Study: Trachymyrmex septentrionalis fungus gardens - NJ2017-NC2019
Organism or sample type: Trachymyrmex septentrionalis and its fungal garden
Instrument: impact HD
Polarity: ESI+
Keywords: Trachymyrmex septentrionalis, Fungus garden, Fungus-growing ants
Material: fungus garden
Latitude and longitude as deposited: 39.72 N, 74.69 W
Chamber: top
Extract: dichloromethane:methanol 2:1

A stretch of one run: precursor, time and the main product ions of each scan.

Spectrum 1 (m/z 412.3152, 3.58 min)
strong (>30%): 412.3146 410.2994
weak (<5%): 98.0670 133.0781 159.0944 107.0587 157.0786 145.0784

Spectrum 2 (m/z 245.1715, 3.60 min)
strong (>30%): 142.1357 170.1329 185.1346 85.0092
medium (5-30%): 245.1701 107.0581 97.0355 83.0179 81.0402 186.1378 184.1516 93.0411 124.0627 97.0131 79.0235 143.1407 95.0546 152.1214 153.1051 105.0439 117.0433 171.1366 148.0650 121.0380 82.0364
weak (<5%): 74.0283 83.0515 149.1095

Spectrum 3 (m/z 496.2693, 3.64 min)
strong (>30%): 125.9962 335.2283 353.2396 371.2522 478.2596 208.0468
medium (5-30%): 159.0953 177.1071 460.2462 157.0790 229.1419 173.1129 493.2682 211.1308 336.2349 145.0777 171.0964 215.1265 121.0754 137.0725 337.2391 119.0594 354.2430 135.0934 253.1455 149.0742 317.2143 109.0739

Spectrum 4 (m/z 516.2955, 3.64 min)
strong (>30%): 208.0467 337.2432 125.9969 462.2629
medium (5-30%): 513.3169 463.2656 338.2461 213.1470 147.9811 514.3188 209.0495 227.1264 299.1526 319.2324 335.2285 210.0439 209.1154
weak (<5%): 255.1966 211.1320 254.1891 227.1640 464.2668 199.1302 159.0946 253.1439 145.0781 175.1282 241.1439

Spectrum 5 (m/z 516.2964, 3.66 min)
strong (>30%): 208.0462 337.2428 125.9966 462.2627
medium (5-30%): 463.2663 513.3152 213.1465 338.2457 147.9807 209.0496 227.1266 319.2326 514.3160 299.1521 199.1304
weak (<5%): 254.1898 210.0432 209.1166 255.1962 227.1644 145.0784 159.0951 241.1812 147.0943 335.2293 464.2689 187.1285 185.1134

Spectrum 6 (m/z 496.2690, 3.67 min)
strong (>30%): 125.9967 337.2437 355.2549 480.2737
medium (5-30%): 319.2308 462.2617 159.0950 338.2471 161.1110 356.2576 211.1308 481.2782 208.0469 199.1298 353.2362 213.1475 145.0788 147.0929 185.1131 133.0768 229.1434
weak (<5%): 309.2467 371.2520 171.0967 173.1124 223.1330 187.1289 237.1489

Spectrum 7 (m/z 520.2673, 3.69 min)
strong (>30%): 147.9812
medium (5-30%): 520.2669 502.2582
weak (<5%): 394.2657 149.9783 148.9834

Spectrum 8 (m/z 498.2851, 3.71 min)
strong (>30%): 125.9967
medium (5-30%): 337.2436 355.2551 480.2738 319.2327 159.0956 338.2466 462.2637 356.2587 161.1110 199.1308
weak (<5%): 211.1305 481.2781 213.1467 127.9940 320.2357 126.9986 208.0466 107.9842 227.1270 353.2390

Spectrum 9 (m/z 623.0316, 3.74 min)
strong (>30%): 623.0321 540.0038 477.9856
medium (5-30%): 558.0161 475.9883 393.9643 455.9835 331.9443 415.9669 413.9722 351.9527 541.0078 289.9315 457.9812
weak (<5%): 559.0167 373.9556 125.9666 353.9465 395.9599 309.9406 333.9397 478.9820 291.9274 269.9264

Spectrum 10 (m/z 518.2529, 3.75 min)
strong (>30%): 147.9810 515.3299
medium (5-30%): 518.2542 516.3354 393.2334 515.2535 173.1118 502.2560 171.0962 191.0885 149.0729 109.0363 159.0939 337.2400 483.3070 499.2958 121.0745 175.0905 501.3124 161.1112 392.2482 177.1066 435.2803 135.0932 501.2723 453.2923 173.0767 191.1238

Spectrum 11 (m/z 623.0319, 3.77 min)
strong (>30%): 623.0320 540.0049 477.9856 558.0152
medium (5-30%): 393.9644 475.9907 455.9833 413.9708 415.9666 331.9433 541.0097 351.9518 289.9324 457.9789
weak (<5%): 269.9242 353.9470 478.9880 125.9663 290.9171 395.9590

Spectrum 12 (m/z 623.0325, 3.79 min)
strong (>30%): 623.0320 540.0046 477.9861
medium (5-30%): 558.0157 475.9901 455.9830 393.9644 413.9714 415.9654 331.9438 541.0073 351.9513 289.9313 457.9778
weak (<5%): 287.9354 125.9656 329.9488 291.9270 290.9170 353.9477 478.9840 395.9619 373.9566 559.0181 269.9244 333.9412

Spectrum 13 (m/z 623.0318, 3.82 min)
strong (>30%): 623.0320 540.0037 477.9859 558.0148
medium (5-30%): 393.9643 475.9904 455.9829 415.9671 413.9706 541.0075 331.9449 351.9515 289.9315 457.9784 269.9228
weak (<5%): 333.9402 287.9358 395.9588 478.9836 353.9470 290.9159 329.9482 291.9278

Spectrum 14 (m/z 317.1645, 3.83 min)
strong (>30%): 189.0721 171.0600
medium (5-30%): 201.0739 317.1642 157.0427 215.0899 190.0751 145.0415 143.0630 227.1276 147.0570 129.0450 209.1157
weak (<5%): 253.1465 172.0634 195.0978 175.0557 251.1655 145.0778 271.1567

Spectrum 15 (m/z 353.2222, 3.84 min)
strong (>30%): 353.2221
medium (5-30%): 147.0952 95.0570 157.0794 119.0596 159.0944 351.2062 175.0921 107.0573 121.0751 133.0755 161.1105 145.0794 135.0925 173.1107 199.1298 227.1276 351.1672 211.1300 143.0616 333.2003 151.0918 241.1769 185.1136 273.1700 177.1060 209.1156 183.0971

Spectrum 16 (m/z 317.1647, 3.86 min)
strong (>30%): 189.0720 171.0597
medium (5-30%): 201.0729 215.0901 190.0751 157.0423 317.1644 209.1155 145.0422 143.0619 147.0575 227.1279 129.0446 172.0652
weak (<5%): 253.1457 145.0772 271.1551 175.0551 149.0361 195.0976 158.0473 157.0776 155.0646 167.0642

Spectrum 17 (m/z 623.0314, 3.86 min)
strong (>30%): 623.0322 540.0035 477.9854
medium (5-30%): 558.0138 475.9898 393.9649 455.9844 415.9674 413.9713 331.9442 541.0070 351.9518 289.9326 457.9805
weak (<5%): 287.9339

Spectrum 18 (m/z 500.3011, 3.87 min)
strong (>30%): 464.2785 125.9966 201.1458 339.2594 208.0468 465.2827 215.1626
medium (5-30%): 321.2476 161.1110 175.1280 147.0939 149.1096 340.2629 177.1072 135.0927 189.1445 462.2621 159.0955 337.2426 302.1307 288.1145 211.1311 121.0749 133.0767 243.1959 466.2800 213.1469 262.0972

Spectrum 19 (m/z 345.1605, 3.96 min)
strong (>30%): 217.0696
medium (5-30%): 157.0794 243.0867 253.1454 177.0353 229.0707 218.0732 299.1524 345.1609 143.0621 155.0628 197.0772 235.1328 203.0889
weak (<5%): 331.1796 171.0591 244.0905 145.0407 271.1543 107.0583 131.0596 183.0619

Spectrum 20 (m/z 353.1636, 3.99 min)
strong (>30%): 353.1636
medium (5-30%): 199.1286 173.1112 171.0947 351.2044 143.0607 133.0762 159.0962 175.0927 121.0767 145.0778 149.0729 185.0764 287.1882 169.0814 333.1944 147.0921 251.1648 269.1772 131.0599 209.1117 271.1908
weak (<5%): 105.0413 93.0404 149.1101 187.0889 197.1115 135.0923

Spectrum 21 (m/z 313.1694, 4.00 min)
strong (>30%): 159.0587
medium (5-30%): 313.1698 185.0769 252.1376 131.0611 211.0952 145.0424 160.0627 267.1622 197.0774 157.0781 145.0781 95.0560
weak (<5%): 195.0986 253.1428 105.0414 237.1141 169.0817 91.0238 143.0620 197.1149 129.0436

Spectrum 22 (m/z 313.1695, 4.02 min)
strong (>30%): 187.0565
medium (5-30%): 213.0740 159.0587 199.0578 157.0432 171.0591 145.0411 140.0819 197.0769 188.0608 185.0759
weak (<5%): 145.0778 214.0768 173.0422 119.0596 203.0880 227.1299 251.1290 211.0948 135.0925 313.1683 95.0566 107.0564 93.0395 131.0630

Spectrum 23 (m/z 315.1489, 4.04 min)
strong (>30%): 187.0563
medium (5-30%): 213.0736 199.0576 188.0597 171.0601 157.0431 315.1483
weak (<5%): 159.0583 227.1274 269.1411 145.0419 214.0784 173.0389

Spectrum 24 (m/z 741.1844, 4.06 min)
strong (>30%): 147.0212
medium (5-30%): 287.0432 148.0249 119.0230 165.0339
weak (<5%): 288.0474

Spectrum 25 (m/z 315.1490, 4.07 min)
strong (>30%): 187.0564
medium (5-30%): 213.0741 199.0574 188.0596 171.0600 157.0433 315.1481 149.0734 269.1404
weak (<5%): 173.0391 159.0592 145.0405 227.1279 253.1819 197.1142 214.0784 271.1930 123.0910

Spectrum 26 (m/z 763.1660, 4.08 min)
strong (>30%): 763.1666
medium (5-30%): 477.1104 147.0208 313.0575 478.1162 308.0153 184.0539 425.1518 239.0545
weak (<5%): 309.0258 148.0242 379.0285 187.0175 315.1483 479.1228 314.0606 761.4465 761.3579 287.0445 371.2556 148.9969 119.0238 459.1001 615.0844 761.4122 413.2858 324.9876 633.0978

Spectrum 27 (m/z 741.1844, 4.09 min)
strong (>30%): 147.0212
medium (5-30%): 287.0431 148.0247 119.0230
weak (<5%): 288.0464 165.0335

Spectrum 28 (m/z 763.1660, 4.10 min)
strong (>30%): 763.1671
medium (5-30%): 477.1122 147.0210 313.0580 425.1528 309.0220 478.1132 184.0544 412.2751 148.9997 173.1120
weak (<5%): 239.0518 187.0179 409.1571 761.4146 273.2035 426.1606 513.2777 265.1279 279.0773 237.0965 315.1824 277.1998 420.2241 229.0718 81.0378 375.2037 433.2098

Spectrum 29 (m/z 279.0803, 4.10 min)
strong (>30%): 201.0287 279.0805 219.0407
medium (5-30%): 173.0311 202.0309
weak (<5%): 220.0442

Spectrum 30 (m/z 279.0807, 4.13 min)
strong (>30%): 201.0280 279.0803 219.0406
medium (5-30%): 173.0302 220.0438 202.0305 81.0389
weak (<5%): 183.0154 171.0142 95.0571 117.0436 129.0446

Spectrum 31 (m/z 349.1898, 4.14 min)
strong (>30%): 187.0559 315.1488 219.0829 173.1118
medium (5-30%): 347.1733 349.1899 186.0854 159.0943 269.1384 188.0597 255.1595 131.0613 145.0783 316.1537 147.0930 285.1746 243.1978 213.0719 227.1267 303.1831 105.0417 161.1105 223.0810 301.1663 121.0747 133.0775 165.0689 95.0577

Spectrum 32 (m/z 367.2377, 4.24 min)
strong (>30%): 367.2381
medium (5-30%): 195.0826 107.0589 137.0726 365.1827 121.0753 175.1263 131.0596 105.0421 365.2229 161.1112 221.0995 175.0569 283.1632 133.0793 95.0547 181.0634
weak (<5%): 147.0930 93.0411 173.1131 217.1413 241.1823 177.1083 91.0264 191.0860

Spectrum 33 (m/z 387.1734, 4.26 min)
strong (>30%): 105.0421
medium (5-30%): 121.0389 93.0405 106.0457 119.0229
weak (<5%): 103.0254 129.0293

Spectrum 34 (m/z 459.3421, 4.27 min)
strong (>30%): 459.3414 109.0735 137.1070 133.0767 285.1725 159.0942 95.0558
medium (5-30%): 397.3032 145.0772 175.0909 135.0925 107.0581 161.0752 173.0751 441.3296 147.0936 157.0806 287.1888 81.0394 121.0751 119.0605 171.0985 175.1297 173.1109 185.1139 341.2402 197.1131 199.1293

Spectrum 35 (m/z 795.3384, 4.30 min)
strong (>30%): 409.1565
medium (5-30%): 410.1605 184.0543
weak (<5%): 411.1660

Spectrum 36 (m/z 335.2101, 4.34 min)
strong (>30%): 335.2088
medium (5-30%): 333.1883 133.0770 173.1119 119.0593 145.0786 131.0638 163.0914 95.0574 317.1952 333.1577 207.0796 157.0803 121.0750 107.0582 105.0409 83.0539 135.0543 159.0539 159.0950 253.1814 271.1960 221.1140 175.1277 189.1088 125.0351 161.1091 109.0725

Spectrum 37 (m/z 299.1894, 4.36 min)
strong (>30%): 145.0780 299.1896
medium (5-30%): 146.0816 197.1141 169.0799 131.0610 284.1653
weak (<5%): 147.0931 171.0962 119.0591 130.0524 105.0418 159.0953 183.0974 185.1138

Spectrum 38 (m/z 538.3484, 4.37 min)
strong (>30%): 184.0541
medium (5-30%): 520.3370 104.0790 521.3411 185.0579
weak (<5%): 86.0665 124.9746

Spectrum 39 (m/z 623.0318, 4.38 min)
strong (>30%): 623.0320 540.0038 477.9852
medium (5-30%): 558.0150 393.9634 475.9899 455.9828 413.9695 331.9452 415.9669 351.9525 541.0056 457.9778 289.9320
weak (<5%): 287.9360 125.9663 395.9595

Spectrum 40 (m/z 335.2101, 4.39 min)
strong (>30%): 335.2106
medium (5-30%): 333.1925 95.0569 145.0781 143.0648 317.1979 133.0776 159.0948 105.0424 107.0583 207.0845 121.0751 93.0403 173.1125 171.0964 109.0732 119.0246 161.1113 123.0909 165.0680
weak (<5%): 81.0379 197.1121 216.1039 183.0956 135.0509 289.2021 119.0614 97.0706

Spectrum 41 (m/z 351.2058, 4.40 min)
strong (>30%): 207.0820
medium (5-30%): 263.1104 222.1061 163.0888 208.0865 333.1928 205.1041 349.1895 145.0796 291.1435 349.1670 109.0732 175.1275 333.1659
weak (<5%): 221.1027 317.1960 107.0575 191.0865 351.2059 277.1311 187.0914 121.0741 157.0783 198.1289 219.1205 275.1829 119.0586 259.0748

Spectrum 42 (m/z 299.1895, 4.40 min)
strong (>30%): 145.0781 299.1890
medium (5-30%): 146.0811 131.0611 169.0805 284.1640 197.1145 147.0938
weak (<5%): 171.0963 185.1121 130.0521 119.0588 93.0409 183.0973 121.0762

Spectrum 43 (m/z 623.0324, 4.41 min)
strong (>30%): 623.0319 540.0039 477.9845 558.0144
medium (5-30%): 475.9900 393.9632 455.9828 415.9655 413.9711 331.9446 541.0062 351.9506 457.9780 353.9475 289.9321
weak (<5%): 287.9347

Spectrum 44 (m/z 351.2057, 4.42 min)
strong (>30%): 207.0816
medium (5-30%): 222.1058 208.0840 349.1880 263.1098 163.0890 351.2033 119.0591 273.0893 251.1098 333.1891 221.0980
weak (<5%): 133.0759 109.0746 95.0568 105.0436 179.0492 205.1011 151.0905 107.0573 203.1246 81.0387 201.1442 121.0756 333.1636 199.1295 173.1120 349.1518

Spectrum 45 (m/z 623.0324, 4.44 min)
strong (>30%): 623.0319 540.0038 477.9855
medium (5-30%): 558.0153 393.9627 475.9886 455.9826 415.9646 413.9713 331.9452 541.0062 351.9517 457.9795 289.9319
weak (<5%): 353.9467

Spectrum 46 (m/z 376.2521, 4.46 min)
strong (>30%): 376.2521 302.1753
medium (5-30%): 292.1907 209.1111 293.1760 275.1635 218.1120 303.1791
weak (<5%): 208.1272 210.1147 358.2413 125.0453 126.0300 294.1785 219.0965 276.1681 274.1799 191.0981

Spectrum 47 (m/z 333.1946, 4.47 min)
strong (>30%): 333.1955 207.0812 201.1466
medium (5-30%): 159.0967 145.0786 221.0977 105.0417 93.0412 95.0578 203.0871 119.0588 133.0742 107.0587 185.1121 143.0613 109.0740 331.1839 136.0283 176.9978 91.0239 163.0533 173.1135 124.0860 161.0743 314.2049 243.1223 135.0578 183.0961

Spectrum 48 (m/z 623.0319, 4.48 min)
strong (>30%): 623.0316 540.0040 477.9863
medium (5-30%): 558.0146 475.9900 393.9650 455.9831 413.9708 415.9673 331.9438 541.0078 351.9520 289.9316
weak (<5%): 457.9782 395.9613 373.9571 329.9491 478.9854 353.9471

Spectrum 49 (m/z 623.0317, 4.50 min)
strong (>30%): 623.0321 540.0043 477.9851 558.0152
medium (5-30%): 393.9643 475.9887 455.9835 415.9669 413.9709 331.9448 541.0073 351.9520 289.9317
weak (<5%): 287.9372 478.9838 395.9623 125.9668 333.9414 457.9778 391.9680 269.9232 291.9272 373.9559 329.9486 559.0195 290.9168 353.9454

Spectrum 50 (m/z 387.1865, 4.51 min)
strong (>30%): 174.9957 331.1212
medium (5-30%): 275.0558 119.0224 231.0624 193.0080 147.0936 175.9991 227.0314 332.1245
weak (<5%): 101.0317

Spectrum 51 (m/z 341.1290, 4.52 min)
strong (>30%): 219.0490
medium (5-30%): 323.1190 164.9975 269.0663 131.0243 176.9985 177.0329 220.0508 237.0623 201.0353 191.0504 183.0088 193.0312 341.1301
weak (<5%): 109.0376 191.0183 105.0431 235.0445 149.0005 324.1235 91.0248 145.0414
